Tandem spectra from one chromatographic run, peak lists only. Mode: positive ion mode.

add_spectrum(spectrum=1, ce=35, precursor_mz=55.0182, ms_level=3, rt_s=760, peaks=[(52.3742, 999)])

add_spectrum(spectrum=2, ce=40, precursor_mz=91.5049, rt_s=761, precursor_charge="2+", peaks=[(59.9306, 676), (65.0391, 268), (85.6676, 270), (89.0024, 277), (100.9572, 313), (117.9600, 459), (118.6615, 252), (142.6087, 281), (178.2784, 999), (181.1294, 256)])

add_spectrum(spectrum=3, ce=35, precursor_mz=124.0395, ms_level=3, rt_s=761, peaks=[(70.6322, 76), (78.0343, 256), (80.0494, 477), (96.0437, 104), (124.0394, 999)])

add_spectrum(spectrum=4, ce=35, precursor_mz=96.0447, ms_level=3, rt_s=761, peaks=[(68.0497, 79), (78.0337, 152), (96.0444, 999)])

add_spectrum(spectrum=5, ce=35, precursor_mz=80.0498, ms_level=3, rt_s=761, peaks=[(53.0387, 173), (80.0497, 999)])

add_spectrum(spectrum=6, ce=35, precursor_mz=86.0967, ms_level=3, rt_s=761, peaks=[(51.9505, 264), (56.2907, 246), (57.4855, 258), (70.7929, 264), (86.0968, 999)])

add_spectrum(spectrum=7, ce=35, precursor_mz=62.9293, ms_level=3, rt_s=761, peaks=[(62.2417, 999)])

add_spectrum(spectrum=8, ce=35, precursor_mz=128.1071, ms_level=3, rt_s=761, peaks=[(76.8829, 837), (96.6919, 996), (96.8182, 999), (121.6741, 968)])

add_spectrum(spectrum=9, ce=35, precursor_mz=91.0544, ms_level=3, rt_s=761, peaks=[(70.0885, 999), (89.3564, 935)])

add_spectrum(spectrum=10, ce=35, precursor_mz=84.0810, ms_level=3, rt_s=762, peaks=[(54.4869, 800), (59.6072, 771), (59.9264, 766), (61.7178, 753), (62.5378, 738), (62.7170, 906), (63.5362, 817), (66.9603, 902), (74.9625, 854), (77.4023, 999), (78.2638, 920), (79.3734, 848)])

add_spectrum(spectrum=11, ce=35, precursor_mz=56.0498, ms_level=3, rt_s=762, peaks=[(50.2128, 875), (52.2540, 787), (52.4555, 804), (53.5761, 896), (53.9292, 713), (54.1672, 930), (54.2687, 999)])

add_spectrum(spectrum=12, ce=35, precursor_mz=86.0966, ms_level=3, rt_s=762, peaks=[(56.5187, 999), (76.5353, 882)])

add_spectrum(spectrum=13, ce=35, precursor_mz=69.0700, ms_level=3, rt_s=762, peaks=[(51.6061, 957), (52.7999, 999), (54.7580, 970), (56.6093, 996), (58.5696, 886), (62.2175, 997), (62.7880, 877), (62.8910, 938), (66.5631, 848)])

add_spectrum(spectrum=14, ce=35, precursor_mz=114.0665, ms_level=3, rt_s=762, peaks=[(51.2183, 885), (52.5266, 834), (57.3337, 956), (57.7137, 999), (60.0861, 665), (65.8227, 937), (69.7957, 815), (74.4081, 835), (78.2658, 982), (81.9572, 745), (85.4595, 877), (85.4724, 856), (86.1866, 976), (94.3767, 836), (97.4746, 890), (101.4571, 878), (107.8418, 872)])

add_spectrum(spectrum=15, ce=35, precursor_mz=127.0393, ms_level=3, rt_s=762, peaks=[(71.4913, 173), (90.1418, 217), (95.0751, 185), (127.0390, 999)])

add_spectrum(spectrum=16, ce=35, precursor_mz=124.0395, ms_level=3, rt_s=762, peaks=[(56.3178, 65), (57.1393, 81), (59.6785, 74), (77.3146, 65), (78.0341, 238), (80.0499, 467), (96.0444, 124), (124.0394, 999)])

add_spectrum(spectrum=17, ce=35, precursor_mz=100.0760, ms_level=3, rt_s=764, peaks=[(56.0499, 503), (100.0763, 999)])

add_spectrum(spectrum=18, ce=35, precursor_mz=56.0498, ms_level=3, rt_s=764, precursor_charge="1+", peaks=[(50.9605, 912), (51.5189, 999), (56.0502, 909)])

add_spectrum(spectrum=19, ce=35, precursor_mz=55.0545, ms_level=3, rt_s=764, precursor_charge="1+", peaks=[(50.0317, 999), (52.0478, 903), (52.2883, 854), (52.4922, 945), (52.7916, 803), (52.8511, 805), (52.8964, 919), (53.1536, 886)])

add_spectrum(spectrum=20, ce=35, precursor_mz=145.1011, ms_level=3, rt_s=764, peaks=[(63.7325, 626), (64.2402, 571), (75.3040, 587), (108.2317, 672), (145.1019, 999)])

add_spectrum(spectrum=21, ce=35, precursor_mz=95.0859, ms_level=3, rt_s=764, peaks=[(54.5309, 999), (58.0501, 977)])

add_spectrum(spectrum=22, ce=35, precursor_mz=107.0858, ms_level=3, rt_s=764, peaks=[(69.5320, 969), (70.3372, 886), (75.7354, 999)])

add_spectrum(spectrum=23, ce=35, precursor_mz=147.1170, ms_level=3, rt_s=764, peaks=[(55.0546, 217), (67.0542, 292), (105.0708, 999), (119.0868, 534)])

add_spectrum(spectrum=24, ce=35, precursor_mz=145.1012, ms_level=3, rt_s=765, peaks=[(55.2666, 555), (62.7837, 623), (105.0711, 996), (130.0776, 999), (145.1024, 895)])

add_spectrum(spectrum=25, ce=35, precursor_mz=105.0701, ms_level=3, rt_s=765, peaks=[(105.0699, 999)])

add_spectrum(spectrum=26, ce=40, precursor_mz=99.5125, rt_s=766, peaks=[(50.6156, 999), (74.6777, 957), (78.0053, 914)])

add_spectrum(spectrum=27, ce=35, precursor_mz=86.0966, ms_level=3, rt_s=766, peaks=[(54.7130, 748), (56.3560, 688), (62.5430, 757), (62.8901, 848), (65.4327, 942), (66.0332, 999), (67.9309, 856), (70.9323, 916), (71.9580, 836), (76.3724, 935), (77.9947, 860), (82.3680, 799), (83.0499, 806), (84.1572, 837), (84.3384, 789)])

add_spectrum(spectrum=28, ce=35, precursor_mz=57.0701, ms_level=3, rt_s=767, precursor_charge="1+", peaks=[(50.1623, 920), (50.1874, 839), (53.5105, 884), (54.5674, 999)])

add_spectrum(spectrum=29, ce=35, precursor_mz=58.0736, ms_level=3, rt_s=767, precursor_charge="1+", peaks=[(51.7385, 746), (52.8019, 999), (54.8585, 723), (55.0517, 744), (55.6070, 729)])

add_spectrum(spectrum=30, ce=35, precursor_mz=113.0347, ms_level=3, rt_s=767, peaks=[(51.7037, 854), (53.8536, 756), (53.8959, 711), (54.1057, 900), (54.5654, 875), (55.8632, 969), (61.9294, 837), (62.0703, 780), (65.7546, 745), (66.9699, 802), (67.5698, 837), (67.9048, 833), (70.0509, 999), (75.0749, 908), (79.2685, 882), (81.0956, 623), (81.5744, 735), (82.9931, 750), (83.5075, 796), (83.7380, 803), (84.1381, 788), (85.2297, 797), (88.8465, 719), (91.8268, 903), (102.0750, 812), (104.6825, 797)])

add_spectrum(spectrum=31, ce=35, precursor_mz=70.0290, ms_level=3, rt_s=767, peaks=[(50.3436, 639), (51.0364, 721), (53.0855, 796), (53.5715, 999), (54.9973, 721), (56.3130, 704), (56.3611, 688), (56.6683, 859), (57.9887, 743), (60.7146, 860), (61.1247, 794), (68.2579, 732)])

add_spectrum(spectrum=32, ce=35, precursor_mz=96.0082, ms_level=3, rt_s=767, peaks=[(51.8951, 796), (52.1211, 829), (54.2279, 764), (63.7820, 777), (64.1611, 931), (64.7877, 871), (66.2921, 999), (67.2019, 837), (69.7538, 839), (72.3477, 769), (81.7819, 787), (83.3219, 861), (83.9937, 910), (84.6081, 798), (85.1120, 676), (85.1254, 835), (87.7618, 853), (88.0842, 753), (89.5535, 938), (90.2936, 981)])

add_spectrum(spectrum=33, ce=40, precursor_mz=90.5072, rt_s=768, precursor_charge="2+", peaks=[(57.9351, 999), (59.7426, 151), (72.0811, 760), (78.2775, 146), (94.0184, 146), (97.0100, 444), (115.9641, 861), (116.9721, 456), (133.9750, 255), (139.9880, 185), (178.2713, 167), (178.2860, 274)])

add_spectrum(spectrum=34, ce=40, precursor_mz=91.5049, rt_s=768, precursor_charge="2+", peaks=[(50.3610, 299), (59.9306, 819), (61.9845, 246), (65.0387, 528), (74.5862, 254), (75.1666, 278), (109.9474, 270), (115.7546, 246), (117.9600, 552), (119.7944, 276), (125.3393, 236), (136.3690, 246), (178.2834, 999)])

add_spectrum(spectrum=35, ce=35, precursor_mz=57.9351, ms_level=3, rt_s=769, peaks=[(50.5726, 999), (50.8722, 899), (51.4318, 779), (52.5944, 910), (52.9231, 880), (55.0539, 733), (55.7540, 805)])

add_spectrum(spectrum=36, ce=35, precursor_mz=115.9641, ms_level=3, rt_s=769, peaks=[(68.7987, 924), (74.9380, 999), (95.4557, 871)])

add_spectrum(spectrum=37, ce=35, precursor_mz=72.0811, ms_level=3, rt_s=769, peaks=[(50.4849, 680), (50.9216, 738), (53.0395, 763), (55.0393, 733), (56.3929, 726), (64.2516, 886), (65.1062, 831), (66.8733, 936), (70.2493, 810), (72.0809, 999)])

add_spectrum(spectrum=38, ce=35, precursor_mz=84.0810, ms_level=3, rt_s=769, peaks=[(55.0547, 68), (56.0497, 570), (67.0551, 39), (82.0660, 64), (84.0810, 999)])

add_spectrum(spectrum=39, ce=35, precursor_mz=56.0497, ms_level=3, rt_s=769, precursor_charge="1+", peaks=[(51.1565, 999)])

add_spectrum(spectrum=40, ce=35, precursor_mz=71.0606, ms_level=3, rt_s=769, peaks=[(55.0294, 487), (56.0370, 608), (60.1081, 414), (64.2500, 427), (65.8872, 444), (71.0608, 999)])

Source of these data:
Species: Homo sapiens
Acquired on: Thermo Fusion Tribrid Orbitrap
Extract: 80% methanol with 0.1% formic acid
Material: feces
Sample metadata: treatment: defined diet; chromatography: Reversed phase; BEH C18 column (2.1 × 100 mm, 1.7 µm particle size; )
Project: Global profiling for human feces
